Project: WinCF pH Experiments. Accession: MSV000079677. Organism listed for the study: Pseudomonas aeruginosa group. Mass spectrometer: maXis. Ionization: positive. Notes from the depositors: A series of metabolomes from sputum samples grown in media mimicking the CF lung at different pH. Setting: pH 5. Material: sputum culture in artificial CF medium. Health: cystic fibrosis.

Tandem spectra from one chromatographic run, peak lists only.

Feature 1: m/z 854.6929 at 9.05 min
124.9963 , 17;
133.0610 , 6;
161.1282 , 6;
184.0722 , 100;
185.0730 , 12;
199.1976 , 7;
204.0834 , 25;
265.2521 , 6;
305.9819 , 7;
337.2691 , 6;
366.1382 , 10;
452.3397 , 7;
461.3468 , 6;
465.3261 , 6;
553.2711 , 8;
664.6234 , 6;
676.6087 , 7;
794.5952 , 9;
795.5880 , 11;
851.6318 , 12;
852.6889 , 10;
854.6886 , 12

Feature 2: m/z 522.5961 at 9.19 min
96.0729 , 2;
101.0658 , 2;
104.1070 , 2;
123.1122 , 2;
162.0657 , 2;
184.0724 , 2;
221.0581 , 2;
223.2090 , 2;
261.2230 , 2;
270.3168 , 3;
277.1664 , 2;
297.9064 , 2;
299.1876 , 3;
319.2313 , 2;
333.2184 , 2;
352.3654 , 2;
381.3276 , 3;
393.1937 , 2;
422.2857 , 2;
480.3419 , 2;
480.4421 , 2;
522.5960 , 100

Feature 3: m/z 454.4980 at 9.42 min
89.0588 , 8;
118.0849 , 10;
138.9795 , 11;
169.0893 , 9;
177.1285 , 8;
177.1619 , 11;
184.0706 , 18;
198.2213 , 9;
206.1962 , 9;
226.0930 , 10;
226.2533 , 12;
254.2866 , 23;
276.1579 , 8;
282.3174 , 12;
285.1926 , 9;
286.3082 , 15;
303.1892 , 9;
332.1668 , 8;
349.3011 , 8;
375.3442 , 8;
436.4990 , 9;
454.4978 , 100

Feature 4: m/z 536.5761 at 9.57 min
80.0466 , 14;
91.0528 , 11;
100.0729 , 12;
114.0523 , 13;
133.0793 , 12;
195.1752 , 11;
209.1553 , 13;
252.2728 , 20;
258.0645 , 10;
264.2684 , 23;
268.2508 , 11;
282.2795 , 22;
283.3156 , 11;
284.2935 , 15;
297.2513 , 11;
397.3271 , 10;
421.3652 , 15;
493.3586 , 11;
520.5809 , 16;
533.4692 , 11;
534.3874 , 11;
536.5768 , 100

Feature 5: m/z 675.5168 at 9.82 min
132.1019 , 3;
149.0197 , 3;
165.0886 , 2;
263.2363 , 2;
279.1169 , 2;
286.3004 , 2;
298.1435 , 3;
321.2357 , 6;
335.1781 , 2;
355.2860 , 2;
377.2663 , 5;
378.2708 , 4;
509.1821 , 2;
565.2401 , 3;
621.3161 , 3;
636.4202 , 2;
655.4379 , 2;
672.6302 , 2;
673.4099 , 2;
673.5099 , 3;
673.6291 , 2;
675.5181 , 100

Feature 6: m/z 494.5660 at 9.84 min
77.0359 , 2;
95.0837 , 2;
110.0731 , 2;
136.0586 , 2;
139.0779 , 2;
165.1626 , 2;
174.0560 , 5;
187.1041 , 2;
200.0486 , 2;
201.1776 , 2;
242.2859 , 2;
254.2831 , 3;
264.2774 , 2;
311.1732 , 2;
384.2917 , 3;
396.4322 , 2;
450.2324 , 2;
462.4105 , 2;
476.4238 , 2;
478.5440 , 2;
492.5659 , 3;
494.5659 , 100

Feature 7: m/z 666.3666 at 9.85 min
124.0889 , 15;
149.0206 , 15;
264.2680 , 26;
271.2014 , 16;
276.1575 , 18;
277.1343 , 20;
279.1127 , 14;
317.2108 , 17;
335.1783 , 26;
336.1769 , 13;
337.2692 , 15;
412.3772 , 12;
413.2628 , 36;
425.3996 , 12;
454.1276 , 13;
509.1903 , 37;
510.1921 , 25;
565.2411 , 30;
566.2507 , 28;
621.3106 , 100;
622.3141 , 56;
623.3136 , 26

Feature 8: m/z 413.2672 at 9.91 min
81.0673 , 10;
83.0843 , 9;
84.0402 , 11;
105.0687 , 12;
105.1084 , 9;
107.0802 , 9;
124.9977 , 9;
174.0517 , 21;
175.0540 , 9;
184.0746 , 18;
189.0146 , 34;
190.0195 , 9;
212.0316 , 10;
213.1155 , 10;
213.1620 , 12;
264.2971 , 10;
265.2673 , 9;
301.1425 , 44;
302.1454 , 15;
302.2003 , 9;
306.6710 , 10;
413.2650 , 100

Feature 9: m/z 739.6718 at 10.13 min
86.0955 , 6;
87.0462 , 7;
95.0838 , 5;
102.0716 , 8;
105.0676 , 5;
178.0930 , 5;
183.2281 , 6;
184.0724 , 34;
185.0792 , 14;
252.9461 , 6;
258.1503 , 15;
260.1647 , 100;
261.1673 , 26;
262.1734 , 9;
359.2271 , 5;
361.3552 , 6;
403.2511 , 6;
440.3922 , 6;
480.5171 , 14;
589.4271 , 5;
601.5347 , 7;
639.4891 , 5

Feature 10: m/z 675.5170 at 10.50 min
87.0888 , 15;
106.9958 , 15;
132.0952 , 21;
144.1115 , 18;
155.1020 , 15;
184.0707 , 46;
185.0786 , 16;
201.1186 , 15;
260.1640 , 25;
307.2213 , 15;
310.3055 , 19;
321.2683 , 21;
335.2427 , 15;
338.3398 , 15;
339.2838 , 14;
377.2620 , 40;
405.3477 , 14;
537.5224 , 22;
554.2462 , 14;
672.5038 , 19;
673.5065 , 17;
675.5231 , 100

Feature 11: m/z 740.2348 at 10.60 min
109.1158 , 5;
124.0801 , 5;
160.1053 , 6;
184.0706 , 12;
185.1190 , 5;
195.0975 , 6;
206.1362 , 5;
258.1487 , 7;
260.1633 , 100;
261.1673 , 23;
262.1758 , 5;
314.2253 , 5;
323.1820 , 5;
329.9062 , 5;
347.3087 , 5;
453.4013 , 5;
699.2063 , 51;
700.2147 , 15;
701.2089 , 36;
702.2165 , 13;
703.2047 , 5;
719.2097 , 8

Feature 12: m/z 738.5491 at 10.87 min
111.0871 , 3;
111.1122 , 3;
124.0802 , 3;
142.0262 , 3;
157.1238 , 3;
184.0748 , 11;
185.0773 , 4;
207.1784 , 3;
208.1076 , 3;
227.2065 , 3;
260.1636 , 3;
370.2667 , 3;
433.2965 , 3;
439.2333 , 3;
576.2924 , 3;
578.3987 , 2;
597.4732 , 2;
640.4815 , 3;
722.6495 , 3;
735.5116 , 3;
735.5726 , 3;
738.5474 , 100

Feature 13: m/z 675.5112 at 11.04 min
83.0823 , 15;
85.1003 , 17;
111.0428 , 11;
123.1120 , 12;
125.0806 , 12;
172.1086 , 12;
250.1334 , 12;
275.2004 , 13;
280.2976 , 12;
282.2725 , 18;
286.3130 , 12;
292.2931 , 14;
305.1684 , 15;
375.2205 , 11;
387.3067 , 11;
547.3453 , 13;
562.4130 , 12;
574.2600 , 12;
632.5046 , 12;
636.4552 , 12;
673.5257 , 15;
675.5180 , 100

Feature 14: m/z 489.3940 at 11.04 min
97.1004 , 47;
106.0334 , 45;
150.0584 , 90;
174.0596 , 47;
183.0879 , 45;
195.0612 , 42;
228.1178 , 53;
230.1911 , 42;
235.0936 , 41;
265.1800 , 50;
276.1641 , 42;
297.1345 , 47;
405.3232 , 74;
433.3214 , 63;
445.4175 , 60;
451.1899 , 54;
451.3311 , 69;
451.4137 , 55;
486.3677 , 52;
487.5011 , 42;
487.5323 , 61;
489.3917 , 100

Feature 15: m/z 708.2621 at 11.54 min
147.0447 , 11;
221.1350 , 13;
260.1722 , 17;
269.2450 , 11;
286.3084 , 10;
287.3183 , 12;
301.1611 , 10;
314.0213 , 13;
359.2158 , 12;
457.3893 , 11;
563.6499 , 12;
652.5340 , 12;
653.2197 , 13;
666.9987 , 11;
667.2386 , 100;
668.2372 , 68;
669.2371 , 62;
670.2369 , 20;
685.3948 , 11;
704.9171 , 11;
705.4573 , 10;
708.2604 , 66

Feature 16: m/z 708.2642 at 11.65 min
132.0083 , 6;
291.2366 , 5;
357.0450 , 6;
438.2878 , 6;
551.3389 , 6;
608.4002 , 9;
643.5281 , 8;
644.5455 , 6;
663.4556 , 20;
664.4583 , 8;
665.4462 , 14;
667.2373 , 100;
667.7303 , 6;
668.2430 , 48;
668.7440 , 8;
669.2363 , 55;
669.5934 , 6;
670.2394 , 17;
685.2509 , 6;
686.2490 , 9;
706.5072 , 15;
708.2628 , 39

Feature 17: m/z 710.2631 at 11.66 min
103.1185 , 6;
137.1343 , 7;
191.1556 , 7;
258.1478 , 7;
261.1330 , 6;
433.1236 , 17;
473.2582 , 6;
551.3289 , 8;
552.3340 , 7;
607.3932 , 9;
608.3964 , 7;
643.5277 , 14;
663.4493 , 13;
664.4623 , 7;
667.2386 , 100;
667.7664 , 6;
668.2430 , 47;
669.2341 , 71;
670.2385 , 16;
671.2288 , 13;
708.2581 , 12;
710.2595 , 10

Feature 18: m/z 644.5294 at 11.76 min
111.1121 , 31;
124.0831 , 25;
150.0951 , 24;
197.1324 , 24;
264.2658 , 38;
280.2724 , 29;
325.2723 , 28;
333.3125 , 26;
339.2887 , 43;
342.3146 , 30;
345.2078 , 24;
371.2001 , 30;
413.3182 , 29;
419.1948 , 24;
470.4901 , 29;
505.4460 , 29;
506.4834 , 26;
523.4391 , 26;
613.5178 , 23;
632.7252 , 25;
641.6869 , 39;
644.5278 , 100

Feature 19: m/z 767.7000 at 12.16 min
85.0986 , 6;
109.0993 , 6;
132.8296 , 6;
164.0093 , 14;
165.0861 , 6;
177.1127 , 6;
184.0767 , 10;
193.1562 , 5;
219.8098 , 6;
223.1645 , 6;
258.1465 , 12;
260.1629 , 100;
261.1670 , 38;
262.1707 , 10;
283.2858 , 6;
295.2364 , 5;
323.1894 , 6;
341.3080 , 6;
423.2831 , 6;
623.5106 , 25;
624.5137 , 18;
725.4999 , 6

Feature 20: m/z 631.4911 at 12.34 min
81.0655 , 13;
119.0873 , 13;
125.0676 , 20;
133.1024 , 14;
135.0775 , 13;
135.1190 , 13;
141.1299 , 12;
149.1325 , 20;
264.2715 , 23;
283.2771 , 14;
313.2715 , 28;
318.2941 , 13;
319.2177 , 19;
334.1338 , 13;
339.2892 , 12;
501.4640 , 16;
576.4926 , 16;
586.4776 , 13;
611.5854 , 13;
629.4686 , 33;
629.5480 , 24;
631.4885 , 100

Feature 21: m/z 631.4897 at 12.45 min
183.1904 , 21;
191.1116 , 16;
210.0937 , 18;
264.2638 , 56;
305.9959 , 16;
313.2740 , 31;
319.2218 , 38;
321.2463 , 20;
377.2695 , 15;
475.3796 , 16;
495.4279 , 17;
569.5311 , 16;
577.4937 , 17;
583.5250 , 17;
585.5146 , 17;
628.5892 , 16;
628.6246 , 17;
629.3170 , 31;
629.4666 , 18;
629.5645 , 25;
629.5974 , 20;
631.4874 , 100

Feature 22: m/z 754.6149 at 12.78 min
101.0704 , 16;
113.1350 , 13;
120.9651 , 15;
164.0788 , 16;
181.0468 , 33;
181.1219 , 23;
184.0722 , 40;
186.0969 , 14;
191.0693 , 17;
207.1194 , 15;
209.0791 , 22;
210.0851 , 12;
248.2073 , 15;
253.0697 , 100;
260.1625 , 21;
271.0903 , 21;
289.2489 , 14;
383.2049 , 15;
469.3400 , 13;
543.4839 , 14;
545.3577 , 12;
633.5883 , 13

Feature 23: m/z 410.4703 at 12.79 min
82.1087 , 13;
101.0658 , 13;
112.0845 , 16;
116.0696 , 13;
121.0345 , 16;
122.1019 , 12;
124.0846 , 13;
140.0621 , 17;
149.0300 , 14;
184.0756 , 14;
186.2205 , 18;
197.1996 , 14;
223.1082 , 18;
258.1671 , 14;
264.2639 , 19;
279.0860 , 23;
289.2996 , 15;
304.2565 , 15;
325.1902 , 14;
365.2083 , 15;
371.1585 , 16;
410.4692 , 100

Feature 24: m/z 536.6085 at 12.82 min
81.0242 , 20;
106.0663 , 20;
135.1133 , 21;
137.1366 , 22;
225.2448 , 22;
252.2686 , 20;
254.2819 , 27;
264.2655 , 68;
268.2975 , 28;
269.3034 , 25;
284.2969 , 23;
305.2902 , 22;
311.3004 , 24;
334.8166 , 24;
336.3635 , 28;
363.7961 , 27;
492.5539 , 39;
494.5254 , 46;
494.5677 , 23;
533.5485 , 23;
534.5616 , 27;
536.6108 , 100

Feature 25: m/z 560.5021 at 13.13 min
119.1112 , 17;
124.0825 , 12;
166.1248 , 11;
190.0415 , 12;
203.0685 , 15;
225.1348 , 11;
233.1628 , 11;
236.0187 , 12;
241.1554 , 11;
282.1630 , 12;
287.1399 , 14;
287.8814 , 13;
343.3347 , 11;
346.3505 , 11;
457.3937 , 13;
503.4735 , 11;
513.3879 , 11;
527.4954 , 12;
534.3383 , 13;
557.5803 , 20;
558.5604 , 17;
560.5052 , 100
